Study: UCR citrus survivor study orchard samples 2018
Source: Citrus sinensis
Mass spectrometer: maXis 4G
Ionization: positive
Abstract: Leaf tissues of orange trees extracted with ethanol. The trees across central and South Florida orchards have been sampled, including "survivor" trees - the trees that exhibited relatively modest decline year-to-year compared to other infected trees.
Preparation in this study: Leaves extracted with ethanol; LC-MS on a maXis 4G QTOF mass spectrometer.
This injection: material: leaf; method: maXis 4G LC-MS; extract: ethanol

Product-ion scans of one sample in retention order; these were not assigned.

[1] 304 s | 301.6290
137.060 18
177.053 43
244.062 32
265.156 34
269.072 30
272.056 100
273.059 22
286.073 28
287.078 83
288.081 35

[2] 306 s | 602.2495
81.030 20
125.057 20
177.054 26
282.074 58
310.106 21
338.103 27
345.242 43
349.141 38
514.140 19
602.252 100

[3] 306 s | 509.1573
251.067 47
252.072 6
269.083 4
281.078 100
282.084 24
283.094 6
299.089 21

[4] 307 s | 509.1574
251.069 48
252.075 7
269.079 6
281.078 100
282.082 13
283.087 4
299.091 11

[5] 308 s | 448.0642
122.009 6
165.975 7
194.011 100
195.011 14
196.008 10
281.077 31
282.084 11
283.073 6
445.219 7
448.063 16

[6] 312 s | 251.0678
77.073 10
133.063 9
139.074 11
151.030 11
175.147 10
195.069 19
195.103 12
199.114 10
204.018 9
251.068 100

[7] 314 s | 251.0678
121.030 9
135.081 10
140.954 9
165.094 10
195.058 7
206.023 12
224.066 8
233.037 7
244.070 7
251.066 100

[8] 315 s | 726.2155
395.073 23
396.077 6
410.097 8
425.121 100
426.123 23

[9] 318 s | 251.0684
150.083 3
163.988 2
173.050 2
193.076 3
194.096 2
197.013 2
211.067 2
228.156 2
241.056 2
251.069 100

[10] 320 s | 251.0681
250.074 1
250.991 1
251.068 100
251.120 1

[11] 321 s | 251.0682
251.069 100

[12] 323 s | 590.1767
121.028 27
229.086 32
248.059 27
257.064 43
266.070 53
267.032 21
285.044 30
371.104 100
380.110 24
476.138 59

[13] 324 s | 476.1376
229.086 17
251.068 100
252.072 8
257.064 6
266.069 7
269.079 16
371.104 20
380.109 5

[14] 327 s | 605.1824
81.030 14
125.058 10
243.169 17
259.096 11
345.238 30
346.244 15
349.141 100
350.144 17
386.115 24
491.146 18

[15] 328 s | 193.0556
134.060 38
141.069 41
143.025 58
152.030 84
155.085 32
161.037 71
170.043 58
178.028 100
178.053 40
179.048 36

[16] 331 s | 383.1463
229.089 8
257.075 15
271.096 11
275.072 11
313.143 32
314.147 11
371.106 11
380.109 9
381.199 8
383.149 100

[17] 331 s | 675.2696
349.142 100
350.148 38
441.128 11
472.178 23
573.239 21
601.236 16
633.257 44
634.255 17
635.277 13
675.266 63

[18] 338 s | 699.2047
323.146 21
324.149 7
395.109 12
396.115 4
411.068 13
426.097 10
441.115 100
442.122 34
443.124 5

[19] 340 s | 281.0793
93.895 25
99.081 30
126.035 26
157.101 22
216.985 24
224.107 25
267.055 32
268.055 29
268.101 26
281.081 100

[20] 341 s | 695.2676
323.147 100
324.151 11
365.063 21
380.086 6
395.111 76
396.113 18
441.121 5

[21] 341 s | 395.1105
188.076 5
229.090 9
290.079 6
293.104 16
365.064 42
366.065 6
380.073 6
393.201 5
393.267 5
395.113 100

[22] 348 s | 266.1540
95.087 53
121.064 80
135.081 38
149.061 96
163.075 40
167.106 100
180.078 49
181.090 80
182.088 41
266.150 75

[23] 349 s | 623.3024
282.079 5
323.147 100
324.150 17
369.133 5
621.421 19

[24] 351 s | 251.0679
100.042 13
106.906 13
131.050 15
137.059 19
139.007 16
149.096 13
188.110 13
196.072 25
237.062 20
251.069 100

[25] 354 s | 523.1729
265.084 75
267.091 10
281.079 77
299.095 9
351.074 7
481.209 8
520.359 8
521.153 18
521.309 9
523.175 100

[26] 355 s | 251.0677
109.101 5
135.982 7
159.036 8
184.029 9
184.972 4
210.086 6
213.166 7
230.094 5
249.185 19
251.071 100

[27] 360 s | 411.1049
119.085 100
135.081 12
288.082 4
289.096 4
409.198 6
409.243 4
411.108 74

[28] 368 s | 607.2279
244.176 4
281.077 6
346.237 6
348.120 11
349.142 100
350.144 21
351.145 6
377.101 4

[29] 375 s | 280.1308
97.065 4
125.009 4
160.116 4
163.148 5
256.069 4
256.143 4
260.102 6
264.297 4
268.036 4
280.128 100

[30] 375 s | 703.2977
229.087 7
441.116 9
483.165 14
484.169 9
497.182 20
657.257 11
658.266 14
685.284 12
700.354 11
703.296 100

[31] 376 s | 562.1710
268.060 11
282.079 8
308.093 10
310.070 9
310.105 6
324.125 7
338.101 6
514.111 6
532.127 6
562.171 100

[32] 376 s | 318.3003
243.053 52
258.044 19
258.072 18
259.095 17
272.093 25
286.072 100
287.074 34
301.093 20
316.119 86
318.302 77

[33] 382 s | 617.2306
229.090 10
264.967 7
294.075 8
300.990 17
317.181 9
335.186 13
357.016 10
363.243 7
375.028 8
617.233 100

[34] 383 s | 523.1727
193.097 7
265.084 72
266.081 10
267.098 26
281.078 100
282.087 32
299.088 28
335.253 10
336.256 10
520.359 11

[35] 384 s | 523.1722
105.034 7
229.086 7
265.084 59
266.087 7
267.098 7
281.077 100
282.085 10
283.092 8
299.086 18
520.352 10

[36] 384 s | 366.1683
135.081 5
165.128 5
173.117 5
192.075 8
203.104 5
210.091 13
212.071 6
242.118 16
243.122 8
366.172 100

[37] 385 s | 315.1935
199.064 3
229.090 3
259.101 5
269.138 3
269.154 3
282.085 6
286.072 11
313.147 5
313.240 27
315.195 100

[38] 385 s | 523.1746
229.085 22
259.094 13
265.085 100
266.092 41
267.104 14
269.207 14
281.078 71
299.099 17
520.361 13
523.174 30

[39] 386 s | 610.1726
272.058 8
273.059 6
292.094 6
310.109 10
338.103 15
349.142 100
350.143 18
381.101 8
607.405 7
610.174 53

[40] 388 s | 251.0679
98.987 10
173.135 10
182.967 13
185.133 11
186.105 13
195.064 12
231.086 13
238.084 12
249.188 12
251.069 100

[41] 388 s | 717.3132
259.103 6
472.171 8
483.165 6
484.166 9
497.181 16
498.187 16
671.268 10
672.278 8
673.279 8
717.314 100

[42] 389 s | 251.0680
180.984 8
183.087 8
194.056 10
195.066 17
207.118 8
221.077 9
222.079 12
224.082 12
247.223 14
251.070 100

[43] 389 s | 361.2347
81.032 11
125.061 12
135.115 11
259.166 35
260.164 8
341.248 8
344.210 10
359.115 10
359.258 9
361.237 100

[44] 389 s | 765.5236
199.181 22
270.179 31
281.079 35
338.245 19
355.266 19
412.292 21
437.189 58
438.203 20
666.451 32
765.524 100

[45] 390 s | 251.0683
82.035 8
123.117 10
136.079 9
162.068 12
179.068 8
193.090 8
195.052 8
219.091 9
245.960 9
251.065 100

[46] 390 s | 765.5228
251.067 23
281.085 23
339.241 24
354.128 27
355.280 24
411.103 55
431.096 31
437.194 55
511.374 25
765.521 100

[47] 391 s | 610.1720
219.061 12
272.057 40
273.060 18
281.077 22
323.089 20
349.140 100
350.142 25
351.149 14
354.134 23
610.166 40

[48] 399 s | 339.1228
177.018 8
177.053 4
219.065 100
220.068 6
339.125 62

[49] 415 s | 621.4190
177.115 1
257.081 1
291.197 1
333.212 1
334.073 1
363.215 1
393.116 1
407.188 1
601.446 1
621.418 100

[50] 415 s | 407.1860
153.017 39
173.096 18
179.035 40
197.099 13
229.159 14
333.115 59
334.116 13
351.123 100
352.127 12
407.184 49

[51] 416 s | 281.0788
84.956 8
95.087 7
133.100 8
139.007 7
160.120 9
229.093 9
252.269 9
265.014 8
279.143 9
281.076 100

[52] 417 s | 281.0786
81.070 7
139.006 6
151.074 6
185.102 5
221.102 8
241.116 6
250.138 8
259.029 6
279.103 9
281.080 100

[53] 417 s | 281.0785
166.029 8
168.128 8
181.011 10
184.075 8
193.064 8
196.078 7
207.098 7
219.121 7
279.252 9
281.079 100

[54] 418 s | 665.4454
345.235 2
349.160 2
350.137 1
350.156 2
355.155 14
356.156 2
391.166 2
441.120 1
663.438 2
665.445 100

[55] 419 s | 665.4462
253.085 2
335.126 2
343.222 2
349.142 10
350.145 10
351.155 2
353.150 1
355.151 14
356.146 5
665.444 100

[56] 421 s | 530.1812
195.004 27
269.208 12
300.084 16
324.086 12
337.271 11
354.136 21
405.298 13
472.104 17
474.118 10
530.181 100

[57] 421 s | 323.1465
211.078 10
239.071 12
255.066 7
281.079 60
281.280 7
282.078 6
285.114 10
294.079 21
299.094 8
323.148 100

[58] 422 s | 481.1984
89.060 5
181.090 5
196.113 5
200.109 17
251.068 48
252.070 10
265.083 20
269.076 9
467.362 8
481.201 100

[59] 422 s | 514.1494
133.083 8
201.042 7
216.063 10
243.103 7
244.061 24
245.064 8
259.097 26
272.058 20
273.062 47
514.151 100

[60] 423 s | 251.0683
109.098 10
119.002 10
121.105 11
203.046 11
208.079 16
217.072 10
220.067 14
231.037 9
235.143 10
251.067 100

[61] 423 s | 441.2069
133.088 23
189.054 87
203.068 31
215.070 25
281.120 27
283.138 25
309.149 100
319.089 25
423.331 90
441.211 67

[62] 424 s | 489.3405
251.066 2
259.098 8
265.086 7
266.085 2
272.052 3
331.284 1
386.107 2
471.182 6
487.339 1
489.341 100

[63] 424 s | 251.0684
97.066 8
135.045 10
162.074 9
177.052 12
178.059 8
193.047 9
195.054 8
200.047 10
249.112 12
251.067 100

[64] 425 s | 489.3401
189.054 4
229.091 7
251.070 8
259.096 15
265.083 16
272.059 5
360.192 3
360.684 4
487.340 5
489.340 100

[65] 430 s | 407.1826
161.132 6
186.056 7
216.008 13
243.097 6
264.209 6
379.076 8
380.067 10
393.318 6
403.311 6
407.183 100

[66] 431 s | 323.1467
213.056 11
239.070 12
241.045 8
253.083 5
255.063 6
281.079 30
282.078 6
294.076 10
321.146 15
323.147 100

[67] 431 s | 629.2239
133.101 32
161.094 27
329.247 33
354.119 24
456.201 38
541.214 56
543.203 32
569.194 74
627.226 26
629.222 100

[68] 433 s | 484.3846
89.061 50
133.087 20
177.110 22
189.051 30
229.086 49
243.106 26
245.077 46
259.095 100
467.358 100
468.368 20

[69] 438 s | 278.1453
95.085 13
97.026 10
119.086 8
131.000 38
133.104 8
147.030 8
156.037 64
191.024 10
266.074 9
278.147 100

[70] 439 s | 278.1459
98.978 23
100.991 20
131.001 20
147.039 13
149.013 16
156.037 74
191.021 17
266.073 20
275.080 27
278.147 100

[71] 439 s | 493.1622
104.108 8
184.074 20
236.149 8
265.087 52
266.093 13
267.099 12
285.100 9
386.108 11
491.209 10
493.163 100

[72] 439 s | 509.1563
249.085 8
251.068 56
269.078 8
281.079 100
282.085 12
299.090 20
314.278 9
386.107 11
506.446 10
507.333 9

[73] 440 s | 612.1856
121.099 16
171.117 15
173.133 17
258.076 16
281.080 16
492.338 15
499.162 15
607.237 13
609.358 14
612.183 100

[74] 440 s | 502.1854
215.108 9
243.051 10
243.103 14
258.077 70
259.092 17
286.073 77
287.077 20
349.170 9
499.386 11
502.182 100

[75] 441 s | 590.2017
81.030 32
111.042 18
243.171 32
281.076 14
294.075 19
324.123 40
325.126 12
331.224 98
463.692 13
590.202 100

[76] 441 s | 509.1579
195.003 59
251.068 51
265.082 33
281.079 100
313.274 24
506.859 41
507.182 27
507.271 50
507.318 18
507.363 37

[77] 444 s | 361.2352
141.093 4
218.084 4
229.083 7
229.126 4
242.141 4
249.111 4
257.063 4
257.137 5
259.166 5
361.237 100

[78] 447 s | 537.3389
189.053 4
259.094 5
260.101 4
280.132 4
281.077 51
282.080 4
299.088 12
300.101 3
386.105 4
537.340 100

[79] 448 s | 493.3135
89.061 4
165.100 6
211.130 4
213.058 4
217.088 4
229.083 4
265.087 14
267.099 9
491.297 5
493.314 100

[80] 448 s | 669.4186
151.147 3
327.282 3
345.238 6
345.297 3
346.247 4
349.060 3
349.145 15
525.246 3
666.470 3
669.420 100

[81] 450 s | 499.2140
136.928 16
164.960 26
182.973 33
200.981 18
239.005 17
317.180 60
335.184 18
425.183 21
471.184 21
499.209 100

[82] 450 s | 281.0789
83.087 8
97.099 9
168.078 8
195.048 8
220.120 14
229.082 19
241.105 10
248.120 10
263.241 13
281.082 100

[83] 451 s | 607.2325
258.077 5
287.074 5
340.156 19
345.250 5
349.140 100
350.148 9
351.164 5
379.285 5
605.303 5
607.235 8

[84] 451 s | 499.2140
218.994 26
257.007 20
259.100 21
269.210 29
335.192 18
340.114 18
452.133 16
497.294 16
497.365 37
499.216 100

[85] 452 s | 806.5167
334.247 2
491.309 2
505.233 2
551.332 5
552.351 4
665.444 2
666.436 3
778.528 5
779.517 3
806.513 100

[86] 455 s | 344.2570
81.031 26
125.058 22
141.001 14
165.172 15
175.103 14
229.088 18
243.175 18
249.266 14
284.299 13
344.259 100

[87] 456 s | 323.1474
185.058 7
241.053 16
253.091 11
255.065 7
271.093 10
281.079 38
282.080 8
297.110 8
321.185 11
323.148 100

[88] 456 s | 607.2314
81.030 4
125.057 10
163.146 4
281.079 15
346.116 5
349.141 100
350.147 16
351.150 6
380.189 5
491.141 7

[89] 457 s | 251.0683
95.088 14
109.104 16
123.117 12
136.931 15
147.122 10
154.937 9
164.971 13
195.066 19
218.994 10
251.068 100

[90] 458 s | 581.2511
189.055 5
265.084 14
284.054 5
339.110 3
340.120 21
349.155 3
350.143 8
479.182 51
480.189 15
581.251 100

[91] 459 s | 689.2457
455.170 24
483.162 22
527.151 36
537.182 20
539.189 38
615.207 29
616.200 20
643.201 100
644.207 41
645.203 26

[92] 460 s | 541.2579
189.053 42
243.104 24
255.102 19
281.080 80
307.136 21
314.102 23
368.151 69
456.106 45
488.135 100
489.138 19

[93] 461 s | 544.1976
189.055 45
243.101 31
301.141 21
368.151 55
369.152 32
456.107 56
457.111 23
488.133 100
489.143 39
544.199 44

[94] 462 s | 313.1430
84.963 7
159.041 10
201.052 20
215.034 19
215.072 11
229.088 14
243.105 14
257.080 50
279.068 9
313.146 100

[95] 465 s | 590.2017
268.056 9
308.091 10
310.073 8
310.104 8
322.108 5
324.121 9
338.104 8
514.112 7
544.160 6
590.202 100

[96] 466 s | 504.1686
189.054 23
203.069 9
262.075 9
265.082 100
266.087 10
271.079 5
283.134 8
485.195 24
486.202 7
504.171 12

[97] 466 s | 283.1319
131.049 13
150.034 16
155.084 15
182.074 16
189.057 28
210.064 12
262.075 76
271.081 100
271.263 12
280.086 29

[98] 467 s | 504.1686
189.054 20
203.071 5
262.074 4
265.083 100
266.087 11
283.134 8
485.196 31
486.202 9
504.170 15

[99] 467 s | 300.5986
135.080 13
175.038 29
210.068 16
225.087 10
231.100 12
243.103 10
262.074 58
271.088 15
280.086 35
289.091 100

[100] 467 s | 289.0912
229.083 100
251.067 69
262.084 36
266.077 45
269.099 27
271.086 29
275.072 56
279.077 19
280.092 41
287.073 23

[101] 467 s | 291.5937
199.074 22
230.095 19
251.068 100
262.078 30
269.074 15
271.081 26
280.088 24
281.077 34
288.079 18
289.090 64

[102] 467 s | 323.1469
239.069 32
262.075 49
271.079 26
280.087 52
281.078 55
289.090 75
290.090 21
294.076 23
297.109 22
323.148 100

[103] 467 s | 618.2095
262.075 74
271.082 44
383.116 53
504.174 99
504.664 100
505.160 28
506.183 30
615.223 31
615.273 47
615.413 30

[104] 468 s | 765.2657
265.085 21
507.179 100
508.181 30
509.185 7

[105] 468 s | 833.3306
265.083 30
507.178 100
508.185 37
509.188 8

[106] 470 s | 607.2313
81.031 9
125.057 9
135.116 7
243.171 12
281.071 7
345.247 19
346.246 21
349.140 100
350.146 19
605.421 16

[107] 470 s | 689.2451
400.152 97
429.193 55
430.190 46
530.257 70
557.237 52
585.229 62
602.232 93
603.243 46
604.235 46
689.245 100

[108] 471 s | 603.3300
81.031 34
125.057 28
243.172 47
281.079 11
345.242 100
346.245 27
349.142 23
600.220 16
600.415 26
601.221 14

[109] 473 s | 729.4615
141.022 46
159.032 25
163.149 21
177.043 23
235.084 19
361.206 35
379.214 100
380.217 24
481.284 18
727.460 37

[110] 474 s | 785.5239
141.020 34
159.033 18
163.148 21
235.087 14
345.239 14
361.203 37
379.215 100
380.221 33
463.281 23
481.284 21

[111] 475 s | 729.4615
141.021 32
159.033 31
163.149 17
177.043 20
199.064 14
319.140 13
361.205 38
379.214 100
380.219 31
727.460 46

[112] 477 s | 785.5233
119.085 36
135.118 39
141.024 42
203.179 51
337.275 48
345.242 80
346.238 42
379.216 99
459.208 100
463.275 51

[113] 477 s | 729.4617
163.148 6
177.044 4
361.204 4
379.221 10
727.461 100
729.466 11

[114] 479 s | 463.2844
183.042 10
337.275 100
338.278 21

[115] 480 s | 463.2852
95.085 4
183.042 12
337.275 100
338.278 22

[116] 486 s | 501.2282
118.921 18
136.933 24
164.961 20
177.112 23
182.973 28
200.985 22
239.002 20
319.197 20
499.362 22
501.229 100

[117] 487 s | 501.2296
164.963 17
182.970 13
200.982 20
259.093 18
337.203 26
433.195 12
473.199 15
485.352 35
499.365 12
501.231 100

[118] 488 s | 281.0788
131.086 8
135.072 8
149.059 9
207.057 10
259.207 8
260.104 9
263.237 8
270.090 11
279.233 12
281.080 100
